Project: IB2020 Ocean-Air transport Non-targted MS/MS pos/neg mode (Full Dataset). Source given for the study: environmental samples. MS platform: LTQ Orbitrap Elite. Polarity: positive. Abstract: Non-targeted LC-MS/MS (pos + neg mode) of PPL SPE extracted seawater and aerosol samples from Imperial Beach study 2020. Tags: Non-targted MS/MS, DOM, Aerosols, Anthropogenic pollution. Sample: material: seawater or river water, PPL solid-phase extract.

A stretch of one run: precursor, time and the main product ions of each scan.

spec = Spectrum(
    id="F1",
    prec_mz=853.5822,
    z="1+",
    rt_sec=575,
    mass=[104.1064,853.5803],
    h=[1,100]
)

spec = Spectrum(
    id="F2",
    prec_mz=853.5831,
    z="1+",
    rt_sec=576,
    mass=[104.1067,184.0729,853.5800],
    h=[1,1,100]
)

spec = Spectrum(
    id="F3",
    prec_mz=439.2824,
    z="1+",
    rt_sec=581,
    mass=[83.0850,95.0847,109.1004,121.1007,123.1160,133.1002,135.1158,145.1005,187.1106,231.1369,237.1094,379.2591,383.2190,407.2161,421.2607,421.3114,431.9951,439.2782],
    h=[5,7,9,8,6,9,8,6,6,6,12,5,16,5,7,15,8,100]
)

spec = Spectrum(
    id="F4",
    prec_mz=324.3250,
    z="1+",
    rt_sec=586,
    mass=[324.0916,324.3242],
    h=[14,100]
)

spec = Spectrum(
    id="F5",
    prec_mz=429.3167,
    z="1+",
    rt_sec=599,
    mass=[429.2759,429.3216],
    h=[34,100]
)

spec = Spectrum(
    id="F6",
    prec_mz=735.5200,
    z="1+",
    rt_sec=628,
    mass=[735.5185],
    h=[100]
)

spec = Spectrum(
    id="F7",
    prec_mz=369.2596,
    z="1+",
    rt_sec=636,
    mass=[368.1101,368.4236,369.2593,369.2950,369.4256],
    h=[1,29,100,13,11]
)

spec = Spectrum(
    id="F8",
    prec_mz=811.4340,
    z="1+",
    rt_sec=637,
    mass=[67.9552,156.2054,225.1629,265.0602,266.0640,267.0672,318.8357,335.1377,336.1415,337.1457,362.0412,405.2171,406.2192,407.2228,446.4614,513.1888,585.4299,750.1357],
    h=[6,5,6,51,34,10,5,82,100,39,5,65,94,60,5,6,9,6]
)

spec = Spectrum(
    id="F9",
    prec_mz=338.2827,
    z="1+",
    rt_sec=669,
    mass=[321.3099,338.2824],
    h=[1,100]
)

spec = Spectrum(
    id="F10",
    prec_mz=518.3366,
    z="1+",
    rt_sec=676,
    mass=[476.2550,504.2496],
    h=[100,76]
)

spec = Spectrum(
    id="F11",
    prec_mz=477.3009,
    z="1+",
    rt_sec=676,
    mass=[265.0606,266.0646,267.0655,335.1388,336.1416,337.1448,406.2197,407.2230,448.1771,449.2243,462.1911],
    h=[9,17,12,12,59,68,39,100,16,12,51]
)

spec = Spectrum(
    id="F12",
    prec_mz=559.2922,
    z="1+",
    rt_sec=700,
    mass=[559.2909],
    h=[100]
)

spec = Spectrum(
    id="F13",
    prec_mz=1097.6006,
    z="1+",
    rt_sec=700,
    mass=[559.2903,560.2943,561.2977,601.3149],
    h=[53,100,52,3]
)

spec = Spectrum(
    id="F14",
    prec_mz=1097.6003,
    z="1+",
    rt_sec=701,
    mass=[385.1760,559.2903,560.2941,561.2973,601.3189],
    h=[3,61,100,61,3]
)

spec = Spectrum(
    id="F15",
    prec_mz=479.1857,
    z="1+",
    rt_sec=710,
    mass=[191.0355,246.0906,260.1056,261.1131,274.1212,275.1288,288.1363,315.1615,316.1675,339.0551,341.0698,395.1160,433.1512,438.1567,451.1630,456.1685,474.1788,479.1846],
    h=[21,19,51,33,67,35,23,12,28,12,12,13,13,15,53,100,68,40]
)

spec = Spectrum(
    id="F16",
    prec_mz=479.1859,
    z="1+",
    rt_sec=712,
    mass=[191.0353,246.0902,260.1057,261.1134,274.1210,275.1289,288.1364,316.1674,339.0535,341.0695,355.0857,395.1171,433.1517,438.1567,451.1630,456.1684,474.1788,479.1839],
    h=[28,23,64,38,75,35,19,32,14,14,14,15,13,14,54,100,87,39]
)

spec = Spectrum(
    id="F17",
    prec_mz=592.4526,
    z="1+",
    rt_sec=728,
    mass=[60.9746,74.8816,131.1505,132.0329,162.8160,183.2040,221.7461,267.9057,270.8826,274.1369,309.7559,320.2177,334.2328,348.2471,429.2344,458.7606,496.7982,592.4451],
    h=[2,2,2,3,3,3,3,3,3,3,3,5,45,6,3,3,3,100]
)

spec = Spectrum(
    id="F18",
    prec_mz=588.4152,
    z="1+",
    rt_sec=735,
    mass=[335.1383,405.2160,475.2939,588.4128],
    h=[26,100,23,2]
)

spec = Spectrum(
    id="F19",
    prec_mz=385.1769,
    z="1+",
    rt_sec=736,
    mass=[385.1761,385.2898],
    h=[100,11]
)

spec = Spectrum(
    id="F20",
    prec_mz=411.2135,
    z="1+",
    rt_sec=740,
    mass=[142.9375,152.0222,331.2553,393.2887,411.2127],
    h=[19,1,1,1,100]
)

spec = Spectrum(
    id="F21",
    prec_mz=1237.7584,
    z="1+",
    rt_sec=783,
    mass=[629.3683,630.3720,631.3759,722.4017],
    h=[49,100,51,2]
)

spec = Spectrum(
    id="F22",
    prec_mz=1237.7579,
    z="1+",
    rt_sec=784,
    mass=[629.3693,630.3718,631.3751],
    h=[55,100,57]
)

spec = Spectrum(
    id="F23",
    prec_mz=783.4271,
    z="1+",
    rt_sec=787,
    mass=[270.9846,273.1787,329.0261,555.2179,556.2212,557.2188,783.4250],
    h=[11,11,5,100,26,5,46]
)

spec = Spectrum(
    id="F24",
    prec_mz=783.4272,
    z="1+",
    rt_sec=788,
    mass=[270.9842,273.1785,288.9941,329.0259,555.2174,556.2206,557.2187,783.4246],
    h=[13,11,2,6,100,26,7,37]
)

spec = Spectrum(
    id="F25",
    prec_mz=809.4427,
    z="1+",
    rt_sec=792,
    mass=[270.9844,273.1787,288.9941,299.1940,329.0258,555.2173,556.2205,581.2328,582.2370,809.4400],
    h=[17,6,3,9,9,100,19,57,13,73]
)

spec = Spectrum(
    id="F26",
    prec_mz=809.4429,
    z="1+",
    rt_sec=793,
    mass=[270.9842,273.1782,288.9950,299.1934,329.0256,555.2170,556.2203,581.2325,582.2357,809.4393],
    h=[18,6,4,11,9,100,20,57,13,68]
)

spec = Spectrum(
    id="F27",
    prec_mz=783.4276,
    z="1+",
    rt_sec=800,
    mass=[270.9845,273.1787,288.9948,329.0262,527.3259,555.2180,556.2214,783.4258],
    h=[12,9,2,5,3,100,24,51]
)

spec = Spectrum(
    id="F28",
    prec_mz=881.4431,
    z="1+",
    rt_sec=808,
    mass=[52.0348,131.0554,270.9845,288.9951,321.1783,323.1946,329.0262,425.1569,558.0515,603.2178,604.2144,605.2332,856.6664,881.4406],
    h=[2,2,27,4,11,16,17,3,2,100,5,67,2,70]
)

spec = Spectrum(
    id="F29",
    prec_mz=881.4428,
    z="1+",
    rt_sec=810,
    mass=[63.0015,110.1080,152.8291,171.2067,270.9842,321.1774,323.1948,329.0258,357.2341,366.9632,418.8189,425.7972,503.2934,603.2172,605.2337,695.6897,734.3442,881.4405],
    h=[3,3,3,3,27,15,21,18,3,3,3,3,3,100,70,3,3,76]
)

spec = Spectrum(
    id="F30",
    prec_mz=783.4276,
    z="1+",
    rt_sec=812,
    mass=[270.9847,273.1787,329.0260,555.2175,556.2211,783.4243],
    h=[11,8,5,100,9,49]
)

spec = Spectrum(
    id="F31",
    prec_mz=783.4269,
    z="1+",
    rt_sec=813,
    mass=[270.9849,273.1783,288.9957,329.0274,555.2176,556.2161,783.4250],
    h=[12,8,2,5,100,5,54]
)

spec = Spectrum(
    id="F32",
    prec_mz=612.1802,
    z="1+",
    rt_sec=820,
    mass=[91.0566,114.0726,149.0439,167.0544,221.0831,239.0935,240.0940,241.0909,285.0079,286.0083,287.0055,299.0600,300.0604,301.0575,355.0679,356.0684,357.0657,420.9912],
    h=[27,12,12,20,19,35,12,16,29,15,24,28,12,23,59,35,100,15]
)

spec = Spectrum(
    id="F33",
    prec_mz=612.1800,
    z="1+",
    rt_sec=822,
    mass=[91.0566,114.0727,149.0437,167.0544,221.0830,239.0936,240.0939,241.0904,285.0080,286.0083,287.0058,299.0598,300.0602,301.0573,355.0679,356.0684,357.0657,420.9902],
    h=[26,13,13,21,17,36,12,17,28,16,26,33,13,23,58,36,100,15]
)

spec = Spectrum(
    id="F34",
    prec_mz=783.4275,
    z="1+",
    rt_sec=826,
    mass=[270.9838,273.1786,329.0260,555.2175,557.4045,783.4237],
    h=[10,8,5,100,2,50]
)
